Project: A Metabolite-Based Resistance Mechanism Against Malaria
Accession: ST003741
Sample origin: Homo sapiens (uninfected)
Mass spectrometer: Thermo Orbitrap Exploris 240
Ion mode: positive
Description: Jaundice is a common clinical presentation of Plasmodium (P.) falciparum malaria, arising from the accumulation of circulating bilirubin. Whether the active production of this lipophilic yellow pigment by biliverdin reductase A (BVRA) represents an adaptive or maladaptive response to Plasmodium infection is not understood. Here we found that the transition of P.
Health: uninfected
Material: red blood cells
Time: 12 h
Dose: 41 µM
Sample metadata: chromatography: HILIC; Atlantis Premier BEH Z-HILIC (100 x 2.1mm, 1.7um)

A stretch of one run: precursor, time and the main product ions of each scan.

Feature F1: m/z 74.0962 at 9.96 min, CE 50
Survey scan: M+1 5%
```text
[46.0650, 11]
[74.0963, 100]
```

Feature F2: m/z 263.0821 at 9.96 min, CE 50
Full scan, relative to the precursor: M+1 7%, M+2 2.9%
```text
[67.5778, 66]
[75.3569, 65]
[133.5967, 69]
[160.9678, 100]
[172.2322, 60]
[188.1708, 62]
[223.5230, 59]
[263.0848, 83]
```

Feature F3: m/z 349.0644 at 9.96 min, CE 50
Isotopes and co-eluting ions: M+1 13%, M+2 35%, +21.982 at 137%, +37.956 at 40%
```text
[50.3658, 15]
[96.3769, 16]
[115.7349, 18]
[150.6507, 15]
[159.0064, 100]
[200.0320, 24]
[227.9561, 17]
[228.4292, 25]
```

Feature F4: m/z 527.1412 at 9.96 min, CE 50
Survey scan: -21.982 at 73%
```text
[82.3528, 11]
[155.0966, 11]
[169.1744, 11]
[191.0404, 100]
```

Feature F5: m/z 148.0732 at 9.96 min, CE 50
```text
[84.0442, 36]
[85.0475, 100]
[102.0744, 4]
[130.0501, 4]
[131.0534, 56]
```

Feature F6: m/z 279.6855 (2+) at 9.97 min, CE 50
```text
[62.5911, 25]
[63.1104, 24]
[84.0816, 29]
[105.0603, 30]
[194.3551, 27]
[206.1522, 56]
[208.8371, 29]
[279.6856, 100]
[404.9070, 30]
```

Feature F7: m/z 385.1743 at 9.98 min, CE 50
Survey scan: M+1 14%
```text
[50.0859, 41]
[57.0021, 39]
[101.6639, 41]
[228.4258, 46]
[239.1053, 100]
```

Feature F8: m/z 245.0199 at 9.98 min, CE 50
```text
[90.0854, 61]
[116.9982, 98]
[117.9820, 100]
[140.9981, 88]
```

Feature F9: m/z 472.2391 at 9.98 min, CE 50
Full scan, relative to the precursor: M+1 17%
```text
[60.9672, 61]
[86.0963, 100]
[175.1522, 58]
[249.1540, 58]
```

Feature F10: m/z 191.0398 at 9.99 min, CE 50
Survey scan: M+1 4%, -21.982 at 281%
```text
[62.9818, 12]
[67.0546, 9]
[102.0663, 8]
[135.0966, 9]
[173.0295, 14]
[191.0400, 100]
```

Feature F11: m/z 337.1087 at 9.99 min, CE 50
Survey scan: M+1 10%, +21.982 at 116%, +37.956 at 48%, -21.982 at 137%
```text
[64.3190, 58]
[134.8105, 62]
[191.0409, 100]
[324.1796, 60]
```

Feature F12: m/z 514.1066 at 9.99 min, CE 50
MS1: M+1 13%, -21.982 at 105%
```text
[114.0995, 52]
[168.9430, 55]
[195.9912, 49]
[197.9836, 60]
[249.8568, 48]
[281.0058, 100]
[324.0492, 69]
[369.0462, 94]
```

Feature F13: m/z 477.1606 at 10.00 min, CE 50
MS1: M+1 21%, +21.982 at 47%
```text
[128.0603, 96]
[223.9446, 85]
[236.9693, 94]
[245.8549, 92]
[361.3623, 100]
```

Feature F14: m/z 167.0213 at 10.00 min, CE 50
```text
[54.9270, 24]
[84.9593, 100]
[132.8774, 22]
```

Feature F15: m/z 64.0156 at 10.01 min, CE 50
```text
[52.5294, 90]
[55.4760, 100]
```

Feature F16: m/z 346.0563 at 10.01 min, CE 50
```text
[56.2062, 38]
[57.1823, 38]
[77.3376, 32]
[94.5082, 43]
[112.4254, 34]
[128.0026, 36]
[128.9876, 100]
[155.3808, 39]
[155.9982, 45]
```

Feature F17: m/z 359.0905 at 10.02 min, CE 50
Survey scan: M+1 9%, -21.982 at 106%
```text
[109.3656, 6]
[173.0293, 9]
[182.6924, 6]
[191.0399, 100]
[237.1389, 7]
```

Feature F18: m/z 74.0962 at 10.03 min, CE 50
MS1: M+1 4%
```text
[46.0650, 11]
[74.0963, 100]
```

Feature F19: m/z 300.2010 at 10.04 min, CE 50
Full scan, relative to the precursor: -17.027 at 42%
```text
[62.1496, 92]
[69.3273, 87]
[87.5379, 100]
[198.4572, 83]
```

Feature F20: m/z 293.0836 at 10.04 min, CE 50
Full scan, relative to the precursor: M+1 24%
```text
[53.3411, 75]
[55.1991, 92]
[55.2717, 87]
[66.0336, 83]
[71.7993, 80]
[94.8799, 77]
[121.5331, 89]
[122.1223, 100]
```

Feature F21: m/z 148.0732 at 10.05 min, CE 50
```text
[84.0443, 36]
[85.0475, 100]
[102.0750, 3]
[103.0582, 4]
[130.0505, 4]
[131.0535, 56]
```

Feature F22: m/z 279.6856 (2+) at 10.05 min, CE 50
```text
[76.4524, 17]
[84.0810, 18]
[87.7490, 18]
[92.2372, 16]
[130.6835, 19]
[160.2770, 16]
[183.1491, 23]
[192.6370, 18]
[208.5475, 18]
[279.6868, 100]
[313.5290, 18]
[492.6003, 19]
```

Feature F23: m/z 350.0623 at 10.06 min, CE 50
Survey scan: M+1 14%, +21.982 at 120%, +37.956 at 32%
```text
[99.9722, 51]
[116.9980, 98]
[160.0050, 100]
[219.0402, 51]
```

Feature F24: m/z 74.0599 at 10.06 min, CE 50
```text
[46.0650, 100]
[74.0601, 5]
```

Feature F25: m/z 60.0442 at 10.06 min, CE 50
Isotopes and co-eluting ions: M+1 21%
```text
[42.0339, 1]
[43.0178, 36]
[60.0443, 100]
```

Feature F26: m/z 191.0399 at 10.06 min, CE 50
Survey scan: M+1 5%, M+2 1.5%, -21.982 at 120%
```text
[60.0806, 12]
[62.9816, 13]
[173.0288, 18]
[191.0401, 100]
```

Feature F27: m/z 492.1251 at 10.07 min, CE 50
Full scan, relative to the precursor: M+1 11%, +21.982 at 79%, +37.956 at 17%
```text
[52.7919, 100]
[97.0485, 74]
[116.3138, 87]
[137.2747, 70]
[140.2611, 82]
[263.9944, 76]
```

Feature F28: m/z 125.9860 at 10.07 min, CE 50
```text
[66.0543, 18]
[80.0495, 32]
[108.0443, 100]
```

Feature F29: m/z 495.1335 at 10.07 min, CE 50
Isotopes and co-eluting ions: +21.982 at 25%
```text
[53.4588, 96]
[54.6771, 100]
[79.2085, 80]
[95.8164, 77]
[189.4120, 90]
[229.5860, 89]
```

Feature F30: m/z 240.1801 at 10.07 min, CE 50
```text
[60.6953, 85]
[61.9483, 100]
[140.2412, 98]
[161.0716, 82]
[161.5804, 87]
[189.2943, 95]
```

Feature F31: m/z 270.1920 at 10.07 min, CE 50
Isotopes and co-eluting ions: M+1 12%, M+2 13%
```text
[57.4893, 86]
[177.3056, 96]
[242.8664, 90]
[253.9969, 100]
```

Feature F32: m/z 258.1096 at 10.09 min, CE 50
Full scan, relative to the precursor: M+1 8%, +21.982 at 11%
```text
[86.0964, 20]
[104.1068, 100]
[125.0000, 38]
[184.0744, 16]
```

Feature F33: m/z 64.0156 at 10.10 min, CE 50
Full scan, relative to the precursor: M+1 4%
```text
[45.7491, 100]
[48.3896, 90]
[48.4010, 91]
[49.0068, 93]
[54.2373, 99]
```

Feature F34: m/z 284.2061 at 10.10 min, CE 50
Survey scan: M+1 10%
```text
[67.5315, 83]
[85.7810, 100]
```

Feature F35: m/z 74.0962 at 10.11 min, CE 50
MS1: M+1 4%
```text
[46.0650, 10]
[74.0963, 100]
```

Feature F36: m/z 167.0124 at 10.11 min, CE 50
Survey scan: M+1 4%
```text
[84.9595, 100]
[96.0350, 16]
[125.1072, 20]
```

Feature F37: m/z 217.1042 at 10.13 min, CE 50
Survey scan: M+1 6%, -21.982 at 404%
```text
[50.0255, 92]
[53.5554, 81]
[80.7973, 80]
[87.2299, 95]
[88.0712, 91]
[94.6143, 100]
[144.6752, 80]
```

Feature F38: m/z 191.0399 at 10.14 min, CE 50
```text
[43.6198, 49]
[60.0808, 100]
[62.2047, 49]
[70.4862, 47]
[181.6784, 59]
[182.9143, 50]
[191.0403, 51]
```

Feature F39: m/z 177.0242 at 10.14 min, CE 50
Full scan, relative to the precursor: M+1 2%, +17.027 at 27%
```text
[44.0407, 58]
[50.0014, 54]
[64.9132, 56]
[119.0858, 61]
[151.1177, 52]
[155.8836, 71]
[177.0253, 100]
```

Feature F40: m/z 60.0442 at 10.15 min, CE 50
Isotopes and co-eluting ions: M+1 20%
```text
[42.0337, 3]
[43.0178, 33]
[60.0443, 100]
```
